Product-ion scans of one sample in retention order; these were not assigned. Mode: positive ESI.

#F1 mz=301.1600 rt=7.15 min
m/z	I
240.1789	1.000
283.1722	0.699
284.1951	0.262
260.0256	0.206
256.2373	0.169
257.0485	0.078
255.2654	0.078
217.1497	0.072
237.1292	0.072
258.0393	0.059
259.2810	0.058
231.2218	0.057
273.1534	0.052
199.0590	0.051
241.1802	0.051
239.1331	0.050
173.2019	0.045
171.1624	0.038
193.0046	0.037
185.1868	0.036
191.1320	0.034
285.0259	0.032
211.0507	0.029
138.9859	0.025
213.1368	0.022
219.1288	0.021
113.0746	0.020

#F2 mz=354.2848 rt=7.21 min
m/z	I
103.0182	1.000
174.9828	0.636
337.2027	0.408
336.1072	0.123
309.2417	0.077
291.1600	0.025

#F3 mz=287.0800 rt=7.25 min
m/z	I
177.0007	1.000
269.1733	0.266
227.0876	0.145
270.2528	0.130
242.1646	0.099
231.0683	0.064
259.2264	0.056
245.1440	0.052
229.1604	0.050
243.1107	0.048
173.0688	0.037
177.9340	0.034
255.1242	0.032
174.9831	0.030
225.0085	0.028
153.1098	0.027
183.1620	0.025
188.9838	0.024
205.0220	0.021

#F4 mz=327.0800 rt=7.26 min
m/z	I
327.0780	1.000
98.9842	0.326
233.0358	0.056
174.9921	0.050
153.0699	0.034
251.0465	0.022
229.1014	0.013
215.0250	0.009

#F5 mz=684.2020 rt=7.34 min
m/z	I
359.0285	1.000
355.0698	0.591
341.0179	0.591
221.0839	0.340
149.0448	0.335
429.0882	0.321
225.0425	0.260
285.0089	0.228
239.0945	0.156
299.0613	0.146
281.0505	0.133
400.9843	0.121
223.0629	0.070
167.0561	0.042
489.0516	0.036
475.0050	0.033
415.0371	0.030
418.8089	0.028
295.1022	0.027
207.0316	0.026
403.4568	0.023
460.2759	0.022
572.8817	0.022
557.5276	0.021
97.0583	0.021
133.9215	0.021

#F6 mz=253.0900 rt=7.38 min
m/z	I
235.1398	1.000
211.0870	0.446
217.2223	0.202
195.0679	0.194
193.0632	0.098
225.2496	0.097
121.0772	0.069
207.2014	0.067
169.0585	0.052
236.1358	0.051
175.0931	0.049
177.1066	0.049
165.0195	0.039
135.0612	0.039
149.1696	0.038
197.1646	0.033
151.1565	0.032
137.0949	0.032
125.1076	0.025
155.1230	0.024
153.1336	0.022
111.0906	0.022

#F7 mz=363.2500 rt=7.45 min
m/z	I
247.0923	1.000
99.0905	0.411
345.1798	0.270
148.9534	0.248
265.1502	0.194
346.0495	0.116
246.1629	0.061
327.0697	0.043
318.1851	0.043
305.2962	0.040
281.0632	0.039
139.1018	0.038
317.3759	0.038
303.9011	0.032
321.0804	0.031
286.8930	0.030
207.1190	0.029
302.9120	0.026
245.2675	0.026
263.1565	0.026
307.2912	0.024
164.9800	0.023
288.1127	0.022
159.9592	0.020

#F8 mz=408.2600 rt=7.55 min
m/z	I
363.1566	1.000
390.2127	0.775
349.1943	0.596
345.2176	0.462
278.1956	0.219
123.1026	0.206
391.3803	0.179
97.0928	0.169
334.2849	0.116
98.9866	0.099
276.1595	0.093
115.0982	0.090
113.0580	0.089
351.1354	0.074
373.3871	0.072
329.2540	0.063
311.2383	0.062
287.0094	0.056
173.1849	0.055
215.1018	0.055
348.2604	0.051
157.1020	0.050
327.1862	0.049
141.0914	0.046
220.1660	0.046
295.0033	0.044
345.9939	0.043
139.0874	0.043

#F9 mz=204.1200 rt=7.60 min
m/z	I
187.0965	1.000
144.9796	0.459
133.1359	0.293
186.0646	0.190
162.9602	0.188
84.9519	0.102
143.1015	0.096
172.1629	0.090
155.1782	0.078
144.0832	0.072
187.9208	0.072
164.0281	0.061
147.1047	0.051
145.8850	0.033
162.0635	0.032
133.8214	0.027
168.8899	0.027

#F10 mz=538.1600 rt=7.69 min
m/z	I
149.0448	1.000
301.0588	0.999
299.0616	0.978
417.0342	0.924
283.0481	0.823
281.0508	0.709
300.0618	0.393
346.9739	0.386
282.0517	0.369
151.0415	0.255
221.0842	0.206
343.0154	0.182
361.0252	0.173
167.0553	0.137
344.9751	0.120
150.0436	0.117
328.9616	0.116
223.0706	0.113
416.0362	0.111
415.0351	0.100
147.0645	0.089
341.0188	0.084
359.0288	0.084
239.0945	0.084
345.9774	0.074
225.0576	0.069
184.0741	0.055
360.0303	0.055

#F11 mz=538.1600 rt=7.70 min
m/z	I
521.1124	1.000
505.1044	0.367
520.1609	0.108
280.9784	0.108
282.9715	0.096
282.0647	0.039
493.2702	0.034
465.2226	0.025

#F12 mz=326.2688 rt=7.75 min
m/z	I
250.9669	1.000
308.2207	0.426
280.9957	0.406
309.1921	0.167
263.2413	0.113
174.9765	0.103
290.3560	0.082
267.2260	0.076
281.9072	0.065
284.2073	0.065
163.1996	0.064
285.0377	0.054
294.2069	0.039
266.1358	0.036
237.2422	0.029
251.7491	0.029
268.1770	0.026
288.3510	0.022
277.9031	0.020

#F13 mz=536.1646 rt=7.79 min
m/z	I
299.0617	1.000
281.0511	0.824
149.0448	0.575
415.0366	0.470
344.9759	0.218
359.0286	0.174
221.0842	0.124
341.0177	0.119
167.0553	0.112
223.0633	0.107
326.9656	0.073
147.0657	0.056
225.0428	0.047
239.0948	0.047
355.0699	0.032

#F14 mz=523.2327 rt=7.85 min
m/z	I
505.3994	1.000
465.2747	0.641
478.4103	0.388
506.0601	0.239
463.2119	0.193
488.0153	0.132
155.1374	0.126
512.1568	0.116
164.0186	0.112
487.2918	0.110
493.3680	0.108
491.3697	0.107
340.9724	0.103
488.9778	0.097
514.9519	0.091
481.7020	0.090
464.0688	0.085
395.1209	0.085
417.9437	0.078
466.4484	0.076
385.2151	0.075
346.0532	0.074
281.0409	0.074
184.1906	0.073
383.3627	0.070
277.0824	0.067
458.9331	0.066
434.3575	0.065

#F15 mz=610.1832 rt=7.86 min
m/z	I
355.0695	1.000
285.0095	0.991
221.0841	0.562
299.0617	0.450
149.0448	0.438
281.0509	0.336
400.9846	0.279
239.0947	0.243
266.9986	0.166
418.9949	0.144
344.9758	0.142
167.0547	0.075
225.0426	0.059
425.3242	0.045
415.0376	0.043
268.9783	0.041
147.0658	0.035
326.9651	0.033

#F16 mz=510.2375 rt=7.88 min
m/z	I
433.1536	1.000
387.1932	0.690
331.1304	0.660
465.1796	0.632
409.1176	0.467
377.0913	0.450
369.1826	0.094
321.0284	0.038
447.1692	0.030
313.1193	0.029
353.0551	0.023
179.0468	0.020

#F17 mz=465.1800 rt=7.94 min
m/z	I
433.1619	1.000
409.1382	0.618
387.2015	0.592
331.1104	0.041
448.2446	0.035
434.0532	0.029
447.3701	0.029
377.1638	0.022

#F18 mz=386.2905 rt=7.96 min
m/z	I
327.2943	1.000
341.2223	0.950
183.0733	0.867
165.0842	0.496
323.1869	0.485
309.1291	0.447
189.0551	0.439
207.1069	0.436
84.9876	0.315
145.0256	0.279
109.0284	0.195
369.2042	0.192
368.2397	0.148
225.1730	0.145
328.1853	0.095
310.0393	0.071
144.0898	0.065
339.1992	0.062
295.2724	0.062
183.9845	0.052
255.2079	0.052
243.2705	0.051
149.1627	0.049
342.2405	0.049
260.1102	0.046
287.1036	0.045
351.2071	0.041
147.1310	0.040

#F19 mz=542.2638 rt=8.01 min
m/z	I
245.0933	1.000
197.0569	0.441
401.2084	0.388
301.1552	0.282
189.0307	0.231
97.0048	0.184
241.0614	0.118
184.0731	0.116
419.2182	0.103
447.1675	0.076
101.0599	0.070
149.0361	0.050
167.0449	0.049
391.1043	0.040
100.1124	0.040
117.0101	0.037
467.4066	0.028
420.6632	0.022
91.9378	0.022
306.1817	0.021
465.1756	0.020

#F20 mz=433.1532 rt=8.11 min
m/z	I
388.1803	1.000
377.0855	0.997
320.9275	0.456
322.8863	0.166
387.1473	0.166
347.0500	0.060
415.2695	0.055
378.0299	0.046
210.8230	0.036
289.1560	0.032
319.0146	0.030
389.0507	0.030
416.2766	0.029
375.1335	0.024
307.1669	0.023
275.0981	0.021

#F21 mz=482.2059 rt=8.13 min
m/z	I
465.3237	1.000
464.2959	0.741
419.3297	0.543
437.3821	0.450
352.2913	0.115
422.2418	0.078
341.3329	0.077
425.2875	0.076
426.4218	0.073
283.0430	0.064
436.6932	0.062
446.2889	0.061
408.2679	0.059
342.3368	0.052
438.4800	0.047
304.3792	0.044
137.0977	0.041
343.2751	0.040
169.1389	0.040
189.1839	0.040
360.9679	0.037
473.9979	0.037
373.3540	0.035
351.4109	0.033
466.8772	0.031
289.2827	0.031
306.2036	0.030
429.6589	0.030

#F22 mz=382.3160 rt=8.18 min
m/z	I
103.0555	1.000
175.0456	0.554
337.1962	0.292
364.2885	0.226
365.2482	0.089
347.3195	0.083
319.2957	0.038
339.1009	0.027
108.9892	0.025
235.2182	0.024
346.1746	0.022
322.0606	0.022
284.3485	0.020

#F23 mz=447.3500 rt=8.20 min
m/z	I
391.1228	1.000
289.1052	0.317
431.1858	0.166
141.0308	0.151
307.2311	0.126
392.0986	0.053
429.2675	0.033
430.2477	0.032
384.3183	0.022
148.9547	0.021
411.2720	0.020

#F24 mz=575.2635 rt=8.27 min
m/z	I
557.1963	1.000
558.2346	0.659
513.0259	0.646
313.2591	0.582
530.5154	0.499
499.1031	0.494
543.5094	0.412
512.2675	0.401
445.4337	0.376
540.4909	0.376
203.1881	0.367
539.4708	0.268
351.0686	0.250
498.0090	0.235
472.4814	0.225
399.4634	0.220
390.3460	0.213
235.1985	0.208
516.9371	0.207
409.1608	0.173
421.2672	0.171
519.5497	0.167
454.3570	0.166
253.0775	0.154
195.1033	0.152
477.4756	0.145
565.9369	0.145
189.2039	0.144

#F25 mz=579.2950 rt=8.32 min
m/z	I
516.4094	1.000
562.3479	0.756
561.3019	0.715
534.2293	0.620
465.2217	0.609
460.1899	0.538
481.5405	0.404
519.3084	0.398
521.1771	0.373
543.5307	0.343
563.0556	0.316
194.9967	0.262
547.3098	0.254
522.0345	0.246
436.1676	0.245
240.1487	0.236
215.1729	0.236
523.2648	0.215
482.3449	0.208
503.3796	0.196
407.3407	0.195
514.4370	0.186
505.7521	0.157
491.7691	0.156
312.2433	0.150
342.3597	0.148
501.5137	0.144
211.1210	0.139

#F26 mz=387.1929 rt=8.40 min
m/z	I
332.1339	1.000
331.1303	0.258
175.0153	0.115
276.0709	0.070
176.0187	0.063
275.0677	0.049
232.0814	0.046
231.0776	0.042

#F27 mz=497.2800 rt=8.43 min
m/z	I
245.0934	1.000
401.2086	0.526
197.0570	0.499
301.1564	0.390
441.1338	0.292
189.0309	0.245
97.0049	0.201
371.1877	0.198
419.2197	0.171
447.1680	0.139
241.0626	0.134
315.1250	0.093
167.0466	0.086
391.1074	0.078
440.1332	0.070
181.0255	0.066
314.1227	0.062
149.0357	0.060
313.1187	0.050
370.1851	0.049
184.0744	0.047
369.1802	0.047
179.0451	0.036
439.1293	0.033
127.0159	0.033
117.0103	0.032
183.0306	0.030
409.1187	0.028

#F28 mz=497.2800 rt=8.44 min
m/z	I
419.2177	1.000
465.1688	0.511
401.1984	0.334
479.2479	0.313
441.1100	0.310
447.1628	0.175
110.9974	0.154
196.9705	0.105
440.1517	0.087
480.3814	0.062
371.2287	0.052
452.2659	0.039
439.4186	0.029
434.2463	0.020

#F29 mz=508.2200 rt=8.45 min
m/z	I
407.1016	1.000
463.1649	0.162
351.0399	0.123
122.0813	0.078
184.0734	0.070
104.1068	0.046
275.0077	0.045
334.7179	0.024
381.7611	0.022
99.0435	0.021

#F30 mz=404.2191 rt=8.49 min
m/z	I
341.1860	1.000
359.1265	0.695
386.2571	0.555
387.2737	0.354
330.2442	0.205
325.2884	0.191
168.9928	0.187
369.1096	0.181
323.2363	0.162
113.1179	0.130
195.1624	0.125
291.1506	0.118
241.0540	0.098
299.2101	0.094
171.0504	0.092
372.2574	0.090
157.0361	0.083
348.1992	0.083
153.1857	0.082
183.2115	0.080
360.1590	0.079
239.0323	0.072
332.2462	0.070
96.9993	0.069
223.1780	0.066
99.1076	0.066
123.1255	0.065
232.1695	0.065

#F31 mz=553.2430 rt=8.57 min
m/z	I
495.2388	1.000
535.3552	0.135
490.2058	0.086
465.1859	0.067
536.2009	0.062
466.1414	0.060
508.6509	0.059
534.7100	0.058
496.2131	0.051
477.4109	0.034
507.3668	0.032
295.2076	0.025
373.2957	0.023

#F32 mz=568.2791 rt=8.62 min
m/z	I
495.2394	1.000
550.3572	0.134
523.2582	0.117
505.3930	0.028
496.2519	0.024

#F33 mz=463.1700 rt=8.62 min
m/z	I
407.1018	1.000
463.1644	0.325
351.0390	0.244
275.0077	0.221
147.1169	0.024

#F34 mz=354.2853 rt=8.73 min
m/z	I
103.0534	1.000
175.0603	0.768
337.1983	0.430
336.4004	0.096
309.1389	0.087

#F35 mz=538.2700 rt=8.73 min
m/z	I
301.0590	1.000
149.0447	0.987
283.0482	0.852
299.0616	0.806
281.0511	0.758
417.0353	0.567
300.0621	0.427
346.9737	0.366
282.0511	0.288
151.0418	0.271
167.0554	0.222
433.1540	0.186
361.0261	0.185
221.0837	0.172
344.9764	0.165
184.0729	0.112
150.0433	0.109
328.9638	0.108
343.0170	0.098
387.1898	0.096
415.0363	0.093
223.0654	0.090
345.9761	0.089
331.1284	0.086
239.0949	0.081
225.0446	0.081
360.0250	0.074
147.0651	0.072

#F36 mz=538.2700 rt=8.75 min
m/z	I
521.1251	1.000
505.0969	0.313
465.2189	0.306
520.3325	0.152
283.0755	0.107
281.0379	0.086
493.1703	0.064
282.0558	0.061
521.9609	0.026
504.0037	0.020

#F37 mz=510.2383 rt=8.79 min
m/z	I
433.1540	1.000
465.1801	0.751
387.1935	0.720
331.1308	0.456
377.0917	0.207
409.1180	0.194
369.1827	0.084
447.1690	0.022

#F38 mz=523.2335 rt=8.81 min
m/z	I
465.1482	1.000
505.2573	0.128
504.2245	0.074
463.2922	0.043
478.5354	0.036
392.3384	0.026
477.4330	0.026
487.2153	0.024

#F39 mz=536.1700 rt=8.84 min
m/z	I
299.0619	1.000
281.0512	0.867
415.0368	0.583
149.0449	0.524
359.0287	0.156
344.9764	0.155
221.0844	0.124
341.0179	0.113
167.0554	0.107
223.0635	0.094
503.1076	0.080
326.9653	0.056
239.0945	0.048
147.0656	0.046
184.0731	0.039
297.0826	0.027
355.0696	0.026

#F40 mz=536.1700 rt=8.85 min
m/z	I
519.0640	1.000
503.1446	0.373
281.0136	0.256
519.6977	0.028

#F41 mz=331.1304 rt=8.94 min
m/z	I
275.0641	1.000
174.9697	0.604
231.0131	0.399
253.0049	0.220
313.2003	0.197
271.1796	0.131
254.9845	0.117
227.0948	0.111
181.0204	0.079
286.2715	0.044
314.1821	0.035
295.1727	0.034
270.2713	0.032
101.1085	0.032
275.9601	0.027
289.2007	0.025
312.3261	0.025
203.1068	0.021

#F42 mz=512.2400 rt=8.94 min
m/z	I
467.1857	1.000
435.1599	0.735
389.1988	0.444
466.1836	0.181
434.1568	0.165
388.1967	0.128
333.1360	0.105
411.1236	0.101
433.1547	0.063
379.0974	0.059
332.1343	0.058
387.1942	0.045
410.1237	0.039
331.1305	0.035
378.0959	0.034

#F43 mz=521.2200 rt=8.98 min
m/z	I
502.4912	1.000
503.4936	0.954
461.2064	0.404
458.4184	0.344
475.8481	0.306
183.9595	0.237
505.4337	0.165
281.0984	0.128
504.3982	0.125
409.2530	0.121
349.3346	0.119
134.1222	0.118
303.2075	0.112
476.8046	0.108
213.1607	0.106
283.1420	0.104
463.2986	0.102
391.3593	0.096
449.1886	0.096
123.0642	0.095
446.2540	0.091
466.2442	0.091
433.3416	0.090
465.3096	0.085
487.9103	0.078
394.1798	0.073
489.1920	0.073
437.0624	0.073

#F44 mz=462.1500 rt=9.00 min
m/z	I
445.1006	1.000
387.2626	0.151
407.1671	0.136
444.3909	0.125
417.3351	0.082
399.3468	0.061
406.2472	0.042
445.8495	0.024
381.3241	0.023
341.2334	0.022
443.2474	0.021

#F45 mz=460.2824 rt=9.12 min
m/z	I
415.2093	1.000
397.2677	0.196
405.2980	0.194
443.3660	0.157
442.2921	0.151
387.3061	0.060
337.0839	0.060
424.0149	0.049
416.1071	0.044
400.9658	0.041
452.1405	0.040
379.3832	0.038
399.9929	0.036
386.4336	0.036
417.4195	0.034
330.3247	0.034
404.3830	0.032
361.2616	0.028
221.2673	0.025
419.0045	0.023
397.9206	0.022
295.1733	0.021

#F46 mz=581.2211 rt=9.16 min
m/z	I
194.9666	1.000
536.1514	0.112
563.2318	0.107
452.1627	0.102
537.0003	0.065
518.3315	0.045
195.8385	0.037
507.2994	0.036
538.1264	0.035
449.3681	0.034
523.4169	0.031
539.3657	0.030
480.1695	0.029
534.8381	0.028
441.4344	0.028
451.3378	0.026
515.9141	0.026
547.5734	0.025
409.3483	0.025
525.1932	0.024
530.3021	0.024
483.4511	0.023
545.4067	0.023
313.3539	0.022
477.3743	0.020

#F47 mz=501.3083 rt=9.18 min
m/z	I
115.1452	1.000
456.3030	0.757
484.2058	0.739
483.2658	0.626
438.2764	0.566
297.1578	0.416
330.0739	0.396
441.0441	0.314
465.1551	0.303
457.3048	0.229
437.3114	0.224
396.2413	0.195
402.2961	0.193
466.3275	0.187
360.2626	0.155
409.3033	0.133
438.9755	0.128
443.2484	0.127
420.1731	0.126
312.2025	0.125
381.9741	0.120
327.1117	0.112
311.1901	0.112
322.2812	0.111
392.4493	0.104
338.8623	0.104
377.1579	0.101
350.3334	0.097

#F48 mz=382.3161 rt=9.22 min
m/z	I
103.0146	1.000
175.0449	0.661
364.1437	0.259
337.2128	0.239
365.2273	0.086
319.1133	0.056
322.2210	0.044
345.9741	0.042
347.3233	0.028
338.1685	0.021
382.3208	0.021

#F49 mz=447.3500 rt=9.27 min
m/z	I
353.1873	1.000
391.1429	0.633
165.0308	0.111
297.1245	0.101
149.0232	0.053
311.2571	0.034
241.0618	0.032
155.0096	0.030
136.9990	0.023

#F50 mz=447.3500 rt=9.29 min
m/z	I
391.1663	1.000
289.0611	0.851
353.2025	0.818
431.1079	0.527
141.1017	0.501
307.2134	0.297
354.2892	0.156
392.0898	0.136
429.2238	0.128
430.4717	0.092
384.3942	0.082
402.1428	0.080
99.0685	0.079
149.1219	0.063
311.3637	0.061
393.0506	0.038
343.0901	0.036
273.2548	0.033
403.1428	0.031
389.2692	0.031
405.9977	0.031
411.0883	0.029
308.0832	0.025
425.1052	0.022
432.2379	0.021
387.1364	0.020
412.2499	0.020

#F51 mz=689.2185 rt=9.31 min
m/z	I
495.2444	1.000
194.9743	0.562
504.5110	0.114
671.5874	0.101
644.5575	0.076
591.5441	0.067
433.2090	0.059
432.2141	0.055
405.2900	0.048
434.1023	0.044
631.1513	0.033
672.4645	0.032
589.4600	0.030
652.8868	0.030
373.1495	0.030
350.2950	0.030
344.1961	0.030
626.3985	0.029
643.5938	0.029
651.5518	0.028
499.4674	0.028
549.0474	0.026
662.7167	0.025
653.8703	0.024
553.3845	0.023
189.1311	0.022
495.9610	0.021
610.3353	0.020

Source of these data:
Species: Mus musculus
Instrument: LTQ Orbitrap Velos
Time: 2 days
Material: lung
Method: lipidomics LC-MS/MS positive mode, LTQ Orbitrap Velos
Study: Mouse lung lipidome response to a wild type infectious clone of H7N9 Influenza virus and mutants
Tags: omics, lipidomics, H7N9
MassIVE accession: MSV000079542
